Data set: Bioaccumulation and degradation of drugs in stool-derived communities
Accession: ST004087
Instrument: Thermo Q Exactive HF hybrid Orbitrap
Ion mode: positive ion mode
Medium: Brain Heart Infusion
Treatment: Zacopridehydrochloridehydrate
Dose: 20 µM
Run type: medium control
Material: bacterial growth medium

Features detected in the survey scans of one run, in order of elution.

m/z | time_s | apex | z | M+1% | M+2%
141.9834 | 42 | 5.5e5 | - | - | -
284.1969 | 42 | 6.1e5 | - | - | -
292.0300 | 42 | 5.4e5 | - | - | -
117.0059 | 43 | 2.7e6 | - | - | -
128.0707 | 43 | 2.1e6 | - | - | -
128.5139 | 43 | 2.0e6 | - | - | -
239.1390 | 43 | 9.5e5 | - | - | -
333.0566 | 43 | 7.2e5 | - | - | -
278.0144 | 43 | 7.1e5 | - | - | -
223.9884 | 43 | 6.9e5 | - | - | -
224.1393 | 43 | 6.7e5 | - | - | -
97.0400 | 43 | 5.9e5 | - | - | -
228.1424 | 43 | 5.0e5 | - | - | -
196.0969 | 43 | 3.6e5 | - | - | -
229.1547 | 43 | 1.7e6 | - | - | -
213.1023 | 43 | 1.4e6 | - | - | -
370.2338 | 43 | 1.4e6 | - | - | -
309.1555 | 43 | 1.1e6 | - | - | -
547.2793 | 43 | 5.5e5 | - | - | -
306.1742 | 43 | 5.4e5 | - | - | -
122.0966 | 44 | 4.2e6 | 1 | 10 | -
98.0603 | 44 | 3.3e6 | - | - | -
168.0631 | 44 | 2.6e6 | - | - | -
331.9152 | 44 | 1.3e6 | - | - | -
199.9753 | 44 | 1.3e6 | - | - | -
296.1352 | 44 | 7.9e5 | - | - | -
342.0747 | 44 | 7.3e5 | - | - | -
301.1757 | 44 | 5.8e5 | - | - | -
110.5220 | 44 | 5.3e5 | - | - | -
241.0270 | 44 | 4.0e5 | - | - | -
441.9994 | 44 | 3.8e5 | - | - | -
103.9560 | 44 | 3.6e5 | - | - | -
173.1285 | 44 | 4.1e6 | - | - | -
241.1699 | 44 | 1.6e6 | - | - | -
263.9989 | 44 | 1.2e6 | - | - | -
208.0969 | 44 | 1.2e6 | - | - | -
288.1343 | 44 | 7.6e5 | - | - | -
282.1448 | 44 | 5.2e5 | - | - | -
296.0329 | 44 | 4.7e5 | - | - | -
259.1290 | 44 | 4.5e5 | - | - | -
